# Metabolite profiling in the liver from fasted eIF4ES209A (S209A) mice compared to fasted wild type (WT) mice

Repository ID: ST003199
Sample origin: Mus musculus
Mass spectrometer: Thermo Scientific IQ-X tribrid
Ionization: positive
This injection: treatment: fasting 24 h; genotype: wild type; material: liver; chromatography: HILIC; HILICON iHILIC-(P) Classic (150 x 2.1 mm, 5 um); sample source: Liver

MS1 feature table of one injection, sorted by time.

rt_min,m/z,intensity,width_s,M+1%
10.69,709.090,1.5e5,30,-
10.69,763.789,6.5e4,25,-
10.69,161.140,5.1e4,38,-
10.69,794.071,4.2e4,25,-
10.71,708.875,2.0e5,31,-
10.71,763.095,1.3e5,27,-
10.71,810.599,8.9e4,24,-
10.71,728.399,6.8e4,38,-
10.71,902.476,4.7e4,25,-
10.71,368.259,3.9e4,27,-
10.74,827.020,2.5e5,28,-
10.74,709.162,1.2e5,8,-
10.74,826.602,1.2e5,31,-
10.74,901.747,1.0e5,31,-
10.74,317.219,8.5e4,11,-
10.74,992.222,7.4e4,14,-
10.74,709.304,7.3e4,17,-
10.74,979.264,7.3e4,13,-
10.74,758.303,4.0e4,33,-
10.76,424.103,4.3e5,8,16
10.76,763.249,3.0e5,28,-
10.76,901.930,2.4e5,33,-
10.76,763.635,1.8e5,28,-
10.76,266.160,9.6e4,13,-
10.76,870.605,6.8e4,17,-
10.76,870.679,6.4e4,13,-
10.76,827.438,6.3e4,17,-
10.76,446.085,5.7e4,8,-
10.76,870.755,4.7e4,13,-
10.79,839.657,4.5e4,13,-
10.82,102.091,4.6e5,13,-
10.82,464.082,1.0e5,9,-
10.82,158.173,7.6e4,31,-
10.82,185.627,7.3e4,155,-
10.82,162.124,6.4e4,11,-
10.82,839.333,5.6e4,16,-
10.84,214.647,2.2e5,11,23
10.84,709.234,8.3e4,13,-
10.84,144.138,7.0e4,11,-
10.84,783.412,5.9e4,11,-
10.84,827.354,5.5e4,31,-
10.84,839.621,4.8e4,19,-
10.84,783.612,4.4e4,47,-
10.84,716.644,4.1e4,38,-
10.84,763.866,4.0e4,28,-
10.87,940.053,6.3e4,13,-
10.87,839.548,5.9e4,6,-
10.87,903.822,3.9e4,16,-
10.90,369.251,4.1e5,13,17
10.90,780.068,9.0e4,24,-
10.90,940.212,6.1e4,24,-
10.90,320.219,5.3e4,17,-
10.90,783.580,4.9e4,16,-
10.90,783.883,4.5e4,14,-
10.90,783.978,4.0e4,16,-
10.92,185.129,1.4e5,13,-
10.95,779.885,1.9e5,36,-
10.95,174.124,1.6e5,11,-
10.95,405.011,8.0e4,8,-
10.95,839.405,6.2e4,11,-
10.95,904.055,4.3e4,14,-
10.97,179.129,5.5e5,11,17
10.97,904.014,1.0e5,6,-
10.97,952.635,6.0e4,30,-
10.97,952.523,5.9e4,32,-
10.97,857.071,5.1e4,25,-
10.97,459.619,4.9e4,9,-
10.97,979.013,3.9e4,13,-
11.03,144.108,5.8e4,9,-
11.05,402.228,7.9e4,13,-
11.05,133.103,7.2e4,11,-
11.05,128.107,7.1e4,14,-
11.05,116.075,4.8e4,11,-
11.08,344.186,3.4e5,14,12
11.08,70.065,3.2e5,13,-
11.08,85.076,1.7e5,16,-
11.08,857.372,1.5e5,43,-
11.08,134.094,5.4e4,14,-
11.08,523.999,5.1e4,9,-
11.08,857.873,4.7e4,46,-
11.11,779.430,3.4e5,44,-
11.11,714.478,3.1e5,40,179
11.11,779.703,3.0e5,40,-
11.11,857.572,1.4e5,28,-
11.11,857.272,1.3e5,13,56
11.11,779.976,1.2e5,40,-
11.11,133.102,6.1e4,14,-
11.11,155.079,5.9e4,13,-
11.11,952.412,5.6e4,24,-
11.11,794.142,5.4e4,6,-
11.11,116.074,5.1e4,13,-
11.11,850.794,4.0e4,13,-
11.11,794.073,3.9e4,21,-
11.11,177.061,3.9e4,14,-
11.13,779.521,3.7e5,40,-
11.13,715.062,1.6e5,33,-
11.13,850.866,4.7e4,16,-
11.13,781.611,4.2e4,36,-
11.13,850.723,4.1e4,24,-
11.13,716.560,4.1e4,43,-
11.16,714.561,5.1e5,33,86
11.16,779.612,3.6e5,41,-
11.16,714.979,2.8e5,30,-
11.16,779.794,2.4e5,41,-
11.16,779.339,2.3e5,30,-
11.16,714.394,1.6e5,33,-
11.16,255.092,8.5e4,11,-
11.16,857.171,7.9e4,44,107
11.16,213.640,6.1e4,11,-
11.16,850.651,5.0e4,14,-
11.18,857.472,1.5e5,44,-
11.18,779.247,8.4e4,33,-
11.18,123.059,4.4e4,14,-
11.18,714.310,4.0e4,17,-
11.21,199.132,2.8e5,11,17
11.21,189.135,1.8e5,11,-
11.21,850.579,5.2e4,19,-
11.21,716.476,4.5e4,43,-
11.24,123.057,5.7e4,22,-
11.26,870.608,4.2e4,8,-
11.29,193.132,2.5e5,11,17
11.32,144.102,1.8e5,13,-
11.32,188.140,1.4e5,13,-
11.40,130.086,1.4e5,16,-
11.40,372.217,1.1e5,13,-
11.42,98.096,1.4e5,11,-
11.42,715.229,6.8e4,11,-
11.42,142.086,6.2e4,17,-
11.42,113.107,4.7e4,17,-
11.42,810.496,4.0e4,11,-
11.45,230.125,6.8e4,17,-
11.48,769.608,5.3e4,27,-
11.48,952.746,4.5e4,17,-
11.50,705.057,1.1e5,28,-
11.50,704.973,9.6e4,17,-
11.50,846.268,6.4e4,20,-
11.53,142.948,6.5e4,44,-
11.53,405.201,5.8e4,39,-
11.55,128.954,4.5e4,36,-
11.58,769.152,1.5e5,27,-
11.58,768.879,6.5e4,13,-
11.58,705.559,5.2e4,22,-
11.58,845.766,4.1e4,27,-
11.61,768.970,7.9e4,28,-
11.61,846.167,7.7e4,14,-
11.61,835.366,4.0e4,17,-
11.63,769.244,1.7e5,20,-
11.63,769.061,1.6e5,22,-
11.63,705.140,1.5e5,20,-
11.63,769.335,1.3e5,22,-
11.63,845.866,1.2e5,16,-
11.63,769.426,1.2e5,22,-
11.63,705.391,9.5e4,20,-
11.63,845.966,8.5e4,17,-
11.63,769.517,7.4e4,16,-
11.63,939.967,5.1e4,22,-
11.63,704.890,4.9e4,11,-
11.63,839.404,4.4e4,9,-
11.63,846.368,3.9e4,17,-
11.66,247.179,2.3e5,14,-
11.66,246.196,2.3e5,11,15
11.66,705.224,1.7e5,20,-
11.66,246.170,1.4e5,13,-
11.66,846.067,9.4e4,16,-
11.66,246.162,5.9e4,13,-
11.69,457.270,2.0e5,13,25
11.69,268.163,1.3e5,9,-
11.69,120.106,4.3e4,19,-
11.69,769.700,4.2e4,9,-
11.69,810.496,4.0e4,17,-
11.71,246.166,2.6e5,13,-
11.71,705.307,1.5e5,14,-
11.71,123.594,1.3e5,13,-
11.71,933.525,6.2e4,9,-
11.71,705.475,5.9e4,20,-
11.79,928.636,5.2e4,21,-
11.84,863.994,3.1e5,24,-
11.84,864.060,2.6e5,22,-
11.84,925.564,2.2e5,19,-
11.84,864.194,2.1e5,6,-
11.84,925.635,2.0e5,22,-
11.84,925.778,1.8e5,22,-
11.84,864.394,1.0e5,22,-
11.84,793.547,9.9e4,11,-
11.84,925.421,8.1e4,19,-
11.84,926.064,7.3e4,8,-
11.84,996.759,7.0e4,19,-
11.84,810.529,5.9e4,11,-
11.84,809.932,5.8e4,10,-
11.84,925.349,5.6e4,22,-
11.84,793.597,5.3e4,8,-
11.84,903.895,5.0e4,10,-
11.84,928.995,4.1e4,13,-
11.87,325.161,1.3e5,13,-
11.87,996.683,6.7e4,17,-
11.92,809.994,4.5e4,13,-
11.95,130.091,5.5e4,9,-
11.95,423.184,4.0e4,14,-
11.98,129.102,3.9e5,14,6
11.98,169.095,2.2e5,13,-
11.98,174.124,1.9e5,9,-
11.98,925.492,9.9e4,32,68
11.98,864.328,9.4e4,21,-
11.98,85.065,6.9e4,13,-
11.98,185.069,5.6e4,11,-
11.98,156.113,4.5e4,11,-
11.98,117.102,4.2e4,125,-
12.00,128.071,4.4e5,16,6
12.00,99.092,3.9e5,16,5
12.00,863.927,2.3e5,25,-
12.00,864.127,2.3e5,19,-
12.00,188.140,1.8e5,9,-
12.00,863.860,1.7e5,14,-
12.00,925.706,1.7e5,11,-
12.00,147.107,1.3e5,9,-
12.00,148.110,1.3e5,13,-
12.00,147.106,1.1e5,13,-
12.00,925.850,1.1e5,19,-
12.00,191.077,1.1e5,16,-
12.00,925.922,9.7e4,16,-
12.00,100.076,9.3e4,21,-
12.00,130.089,8.5e4,14,-
12.00,996.837,7.9e4,21,-
12.00,810.183,6.4e4,17,-
12.00,84.082,6.0e4,11,-
12.00,864.462,5.8e4,11,-
12.00,130.082,4.5e4,8,-
12.00,212.086,4.1e4,16,-
12.00,112.076,3.8e4,16,-
12.03,863.726,7.2e4,6,-
12.03,997.066,4.0e4,11,-
12.03,810.246,4.0e4,27,-
12.05,864.261,1.3e5,25,-
12.05,870.530,5.2e4,25,-
12.08,863.794,1.1e5,25,-
12.08,147.121,8.0e4,17,-
12.08,810.120,3.9e4,24,-
12.11,810.057,5.0e4,14,-
12.24,320.218,8.3e4,24,-
12.24,881.996,5.8e4,24,-
12.27,991.807,1.4e5,24,-
12.27,175.119,1.3e5,14,-
12.27,881.495,1.2e5,24,-
12.27,933.641,7.4e4,11,61
12.27,835.048,6.1e4,24,-
12.29,991.619,1.7e5,19,-
12.29,881.607,1.2e5,24,-
12.29,933.406,1.2e5,25,-
12.29,793.447,1.0e5,17,-
12.29,793.497,1.0e5,9,-
12.29,881.829,9.0e4,30,-
12.29,793.697,7.8e4,24,-
12.29,793.647,7.7e4,25,-
12.29,793.797,4.5e4,21,-
12.32,991.681,2.0e5,16,-
12.32,933.288,1.5e5,22,-
12.32,933.465,1.4e5,22,-
12.32,835.260,1.3e5,27,-
12.32,835.313,1.2e5,11,-
12.32,991.869,1.1e5,14,-
12.32,793.547,8.9e4,13,-
12.32,933.700,8.1e4,13,-
12.32,881.384,8.1e4,28,187
12.32,992.056,5.5e4,21,-
12.32,325.212,4.0e4,33,-
12.34,121.966,2.4e5,35,-
12.34,233.915,1.6e5,27,-
12.34,881.551,1.4e5,27,-
12.34,123.964,1.0e5,33,-
12.34,881.773,9.2e4,28,-
12.34,835.101,6.9e4,28,-
12.34,834.995,6.3e4,9,-
12.34,793.397,6.2e4,8,-
12.34,100.024,4.9e4,147,-
12.34,993.179,4.3e4,8,-
12.37,991.744,1.8e5,19,-
12.37,933.347,1.7e5,25,-
12.37,235.913,1.5e5,25,-
12.37,103.956,1.2e5,35,-
12.37,991.994,1.1e5,17,54
12.37,933.230,1.1e5,19,-
12.37,933.171,7.6e4,14,-
12.37,105.954,5.6e4,30,-
12.37,903.973,3.9e4,14,-
12.40,933.524,1.2e5,22,-
12.40,991.555,1.0e5,22,-
12.40,835.523,7.7e4,27,-
12.40,836.362,4.0e4,13,-
12.40,839.369,3.9e4,19,-
12.42,933.583,1.1e5,24,-
12.42,993.118,6.2e4,11,-
12.42,74.071,4.1e4,14,-
12.45,835.207,1.2e5,25,-
12.45,142.948,5.7e4,35,-
12.45,835.576,4.9e4,41,-
12.45,793.847,3.8e4,13,-
12.48,881.662,2.2e5,13,-
12.48,835.154,1.9e5,8,-
12.48,881.884,1.3e5,8,-
12.48,835.470,1.1e5,17,-
12.48,991.493,1.0e5,6,-
12.48,991.430,8.6e4,19,116
12.48,128.953,6.7e4,28,-
12.48,996.607,6.7e4,8,-
12.48,933.760,5.5e4,17,-
12.48,996.837,5.5e4,17,-
12.48,992.121,4.0e4,16,-
12.48,993.054,4.0e4,22,-
12.50,835.417,1.8e5,6,-
12.50,835.365,1.6e5,22,-
12.50,881.440,1.0e5,25,62
12.50,189.135,8.8e4,13,-
12.50,793.597,8.2e4,33,-
12.50,405.200,7.0e4,33,-
12.50,793.747,7.0e4,6,-
12.50,933.112,6.3e4,14,-
12.50,881.329,5.8e4,25,-
12.53,870.490,4.8e4,17,-
12.53,755.759,4.7e4,22,-
12.56,250.051,4.5e5,27,7
12.56,882.661,3.9e4,11,-
12.56,810.632,3.8e4,21,-
12.58,146.165,7.4e4,14,-
12.58,870.566,4.8e4,8,-
12.61,925.707,9.6e4,9,-
12.61,212.106,5.9e4,35,-
12.61,996.915,5.2e4,14,-
12.61,810.599,4.0e4,13,-
12.66,252.163,1.4e5,13,30
12.66,284.870,9.9e4,25,-
12.66,839.369,7.5e4,8,-
12.69,278.862,4.2e4,19,-
12.71,262.888,2.3e5,19,-
12.71,274.960,8.0e4,11,-
12.71,259.937,3.9e4,11,-
12.74,514.859,4.2e4,10,-
12.87,870.531,1.0e5,14,-
12.87,870.456,9.1e4,13,-
12.87,783.645,8.7e4,13,-
12.87,925.922,8.2e4,10,-
12.87,925.494,8.0e4,8,-
12.87,925.564,7.3e4,14,-
12.87,839.512,7.2e4,16,-
12.87,113.071,6.6e4,83,-
12.87,904.050,6.5e4,19,-
12.87,783.578,6.4e4,22,-
12.87,763.479,5.6e4,30,-
12.87,933.348,5.4e4,11,-
12.87,979.053,4.6e4,16,-
12.87,835.523,4.1e4,11,-
12.87,810.668,3.9e4,13,-
12.90,247.094,2.8e5,76,12
12.90,112.051,1.3e5,68,-
12.90,864.060,1.0e5,11,-
12.90,925.636,1.0e5,14,-
12.90,172.153,8.3e4,82,-
12.90,365.208,8.2e4,78,-
12.90,241.155,7.6e4,60,-
12.90,863.860,7.4e4,14,120
12.90,383.219,7.4e4,14,-
12.90,925.708,6.7e4,8,-
12.90,870.606,6.2e4,9,-
12.90,158.154,6.0e4,83,-
12.90,279.094,5.7e4,87,-
12.90,313.176,5.4e4,36,-
12.90,714.560,4.5e4,8,-
12.90,117.066,4.3e4,68,-
12.90,996.761,4.3e4,19,-
12.90,143.082,4.1e4,131,-
12.90,763.402,4.0e4,24,-
12.90,139.050,3.9e4,62,-
12.93,863.927,9.7e4,11,-
12.93,939.970,5.5e4,11,-
12.93,940.135,4.5e4,11,-
12.93,904.089,4.1e4,14,-
12.93,826.852,4.0e4,14,-
12.95,405.200,4.8e4,36,-
12.98,111.055,9.8e4,78,-
12.98,310.202,9.3e4,76,-
12.98,129.066,8.6e4,86,-
12.98,881.552,7.3e4,19,-
12.98,939.931,6.9e4,16,-
12.98,810.737,6.5e4,14,-
12.98,925.850,6.5e4,11,-
12.98,126.055,5.9e4,81,-
12.98,933.464,5.2e4,11,-
12.98,839.403,5.0e4,14,-
12.98,763.249,4.8e4,13,-
12.98,904.013,4.6e4,14,-
12.98,169.097,4.2e4,67,-
12.98,187.108,4.1e4,71,-
13.00,90.091,5.2e5,83,-
13.00,74.096,3.0e5,83,-
13.00,239.139,1.9e5,74,-
13.00,371.316,1.8e5,38,22
13.00,123.040,1.8e5,144,11
13.00,252.144,1.7e5,59,-
13.00,202.180,1.6e5,87,-
13.00,250.119,1.6e5,76,-
13.00,169.134,1.5e5,82,-
